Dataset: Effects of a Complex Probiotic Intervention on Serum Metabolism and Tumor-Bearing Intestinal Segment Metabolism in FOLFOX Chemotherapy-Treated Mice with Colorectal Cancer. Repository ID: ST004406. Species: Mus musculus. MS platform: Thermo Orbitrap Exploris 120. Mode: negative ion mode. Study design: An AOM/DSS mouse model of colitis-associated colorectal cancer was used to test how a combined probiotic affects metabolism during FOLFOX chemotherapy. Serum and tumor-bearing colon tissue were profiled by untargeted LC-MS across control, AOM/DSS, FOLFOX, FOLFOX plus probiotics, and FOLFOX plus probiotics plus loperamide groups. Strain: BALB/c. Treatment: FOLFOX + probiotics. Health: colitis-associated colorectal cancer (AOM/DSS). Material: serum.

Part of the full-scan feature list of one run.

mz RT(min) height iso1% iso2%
904.641 0.52 2.5e6 - -
876.608 0.53 6.5e6 54 -
906.659 0.53 3.0e6 54 -
878.627 0.53 2.6e6 47 -
151.050 0.54 1.2e7 - -
149.060 0.54 6.4e6 9 -
824.576 0.54 5.2e6 51 29
895.577 0.54 5.1e6 58 21
848.576 0.54 5.0e6 56 -
187.133 0.54 4.1e6 12 -
1022.591 0.54 3.7e6 63 23
852.608 0.54 2.9e6 59 -
850.593 0.54 2.4e6 66 -
892.603 0.55 1.5e8 56 19
868.603 0.55 8.8e7 52 19
802.571 0.55 1.4e7 55 -
890.587 0.55 1.2e7 54 -
183.065 0.55 5.7e6 11 -
89.024 0.55 5.4e6 - -
211.071 0.55 4.9e6 - -
878.583 0.55 4.4e6 61 20
96.512 0.55 3.8e6 - -
871.576 0.55 2.4e6 66 23
248.079 0.55 2.2e6 40 -
864.572 0.56 1.8e8 52 18
774.540 0.56 7.3e7 49 -
111.019 0.56 3.3e7 4 -
772.524 0.56 1.7e7 52 -
804.585 0.56 8.5e6 45 -
96.064 0.56 8.1e6 - -
867.546 0.56 4.4e6 69 -
96.175 0.56 3.9e6 - -
86.060 0.56 3.1e6 - -
770.509 0.56 2.6e6 47 -
800.554 0.56 2.4e6 47 -
854.582 0.56 2.3e6 51 -
746.509 0.57 1.1e8 47 -
840.571 0.57 6.6e7 51 -
750.540 0.57 4.8e7 49 24
778.570 0.57 1.5e7 46 -
760.525 0.57 3.4e6 54 -
93.397 0.57 2.8e6 - -
844.603 0.58 1.5e8 49 20
722.509 0.58 4.4e7 44 18
842.586 0.58 3.3e7 45 -
790.533 0.58 1.0e7 56 18
780.586 0.58 6.9e6 42 -
93.845 0.58 6.3e6 - -
93.957 0.58 2.9e6 - -
766.535 0.59 1.5e7 48 -
90.842 0.59 6.1e6 - -
830.587 0.59 6.0e6 45 -
241.081 0.59 3.4e6 - -
788.517 0.59 3.0e6 55 -
764.515 0.60 5.5e6 38 -
90.954 0.60 3.7e6 - -
814.556 0.60 2.7e6 75 -
816.573 0.62 3.0e8 49 -
101.024 0.63 2.5e7 4 -
819.549 0.63 7.6e6 50 -
501.298 0.63 4.7e6 29 -
119.975 0.63 4.3e6 - -
821.558 0.63 3.7e6 43 15
762.504 0.64 2.4e7 45 -
742.535 0.64 2.2e7 53 22
714.504 0.64 1.7e7 46 -
728.556 0.64 1.3e7 46 30
738.504 0.64 1.3e7 44 -
329.174 0.64 1.2e7 21 -
726.540 0.64 1.1e7 46 -
163.017 0.64 1.1e7 4 6
740.519 0.64 9.9e6 42 -
700.525 0.64 9.0e6 45 30
331.190 0.64 8.8e6 23 -
698.510 0.64 7.7e6 46 -
165.055 0.64 6.4e6 11 -
756.587 0.64 4.1e6 34 28
946.561 0.64 3.4e6 60 -
117.070 0.64 2.9e6 - -
768.544 0.64 2.7e6 42 -
136.007 0.64 2.7e6 - -
255.231 0.65 2.4e7 16 2
281.247 0.65 1.5e7 22 -
283.263 0.65 1.2e7 19 -
279.231 0.65 1.2e7 19 -
171.102 0.65 7.9e6 9 -
287.006 0.65 7.3e6 10 4
792.573 0.65 7.2e6 46 12
359.184 0.65 5.4e6 26 -
89.024 0.65 5.3e6 5 -
457.279 0.65 2.7e6 32 -
99.008 0.65 2.2e6 - -
159.102 0.66 9.6e6 9 -
121.029 0.66 7.0e6 7 -
498.287 0.66 6.5e6 - -
349.237 0.66 3.8e6 26 -
761.577 0.66 3.3e6 48 -
555.270 0.66 3.1e6 34 -
255.079 0.67 5.8e6 24 -
119.975 0.67 5.4e6 - -
239.077 0.67 4.1e6 - -
257.174 0.67 3.8e6 19 -
333.205 0.67 3.1e6 20 -
531.271 0.67 3.0e6 30 -
270.170 0.67 2.3e6 15 -
227.066 0.68 2.8e7 11 -
287.087 0.68 9.7e6 11 -
131.071 0.68 9.3e6 11 -
111.019 0.68 8.4e6 3 16
122.975 0.68 6.7e6 - -
447.204 0.68 6.0e6 26 4
94.980 0.68 4.3e6 - -
984.624 0.68 3.3e6 51 -
263.043 0.68 2.6e6 - -
509.286 0.70 6.4e6 29 -
87.008 0.71 1.7e7 - -
242.175 0.71 4.1e6 15 -
507.271 0.73 3.8e6 28 -
87.008 0.76 1.7e8 - -
844.566 0.76 7.1e6 52 -
872.598 0.76 5.6e6 51 29
846.578 0.76 5.5e6 63 -
190.035 0.77 3.1e6 8 -
253.030 0.78 2.2e6 - -
278.050 0.84 5.9e6 - -
339.252 0.84 2.8e6 - -
87.008 0.85 1.9e8 - -
129.019 0.85 3.2e6 6 -
173.008 0.85 3.0e6 - -
261.024 0.85 2.8e6 11 -
119.975 0.85 2.3e6 - -
197.006 0.86 4.8e6 7 -
279.034 0.86 4.1e6 10 -
88.012 0.88 6.7e6 - -
254.014 0.88 4.1e6 7 -
191.019 0.89 2.7e6 7 -
210.043 0.90 5.8e6 7 5
391.283 0.90 3.0e6 26 -
197.031 0.91 5.4e7 6 1
117.055 0.92 1.6e7 - -
204.066 0.94 1.4e7 13 1
117.055 0.97 1.9e7 6 1
87.008 0.98 6.4e7 - -
117.055 1.01 1.9e7 6 -
141.016 1.07 3.4e6 - -
865.640 1.08 3.1e6 54 -
867.656 1.08 3.1e6 48 17
124.991 1.09 4.1e6 - -
226.011 1.12 7.0e6 7 32
243.061 1.12 3.2e6 9 -
279.038 1.13 1.4e7 9 30
361.200 1.13 8.1e6 23 -
311.221 1.13 3.3e6 - -
213.016 1.13 3.1e6 7 -
284.087 1.15 8.5e6 12 2
843.610 1.15 8.3e6 - -
320.064 1.15 6.2e6 13 33
92.928 1.15 3.7e6 - -
845.609 1.15 3.6e6 42 -
792.528 1.15 3.2e6 51 -
820.559 1.15 3.1e6 48 41
94.925 1.15 2.7e6 - -
108.901 1.16 2.4e6 - -
124.991 1.18 1.3e7 - -
142.998 1.20 2.7e6 6 -
281.053 1.22 4.3e7 9 32
226.995 1.22 1.6e7 7 33
208.985 1.22 5.7e6 7 33
124.991 1.26 2.4e7 2 5
839.580 1.46 3.8e6 53 -
124.991 1.48 2.2e7 - -
841.596 1.48 1.0e7 52 -
157.036 1.51 2.3e8 5 1
193.012 1.51 2.0e7 5 36
114.030 1.51 9.4e6 4 -
97.004 1.51 6.4e6 3 -
158.033 1.51 3.3e6 - -
140.009 1.51 2.2e6 - -
847.642 1.58 3.5e6 52 43
845.629 1.58 2.7e6 49 -
739.550 1.60 7.3e6 42 -
89.024 1.68 6.0e6 5 -
152.001 1.69 4.8e7 3 5
166.017 1.69 2.6e7 4 5
206.081 1.69 6.6e6 - -
196.027 1.69 5.1e6 - -
202.107 1.69 4.4e6 - -
215.072 1.70 4.6e7 8 -
192.066 1.70 2.2e7 11 -
181.050 1.70 1.7e7 9 -
258.990 1.70 1.7e7 10 -
81.948 1.70 1.1e7 - -
214.076 1.70 1.1e7 - -
210.043 1.70 9.7e6 - -
188.034 1.70 8.3e6 - -
117.019 1.70 4.9e6 - -
761.534 1.70 4.1e6 71 -
221.029 1.70 3.0e6 - -
134.894 1.70 2.5e6 - -
259.011 1.70 2.3e6 - -
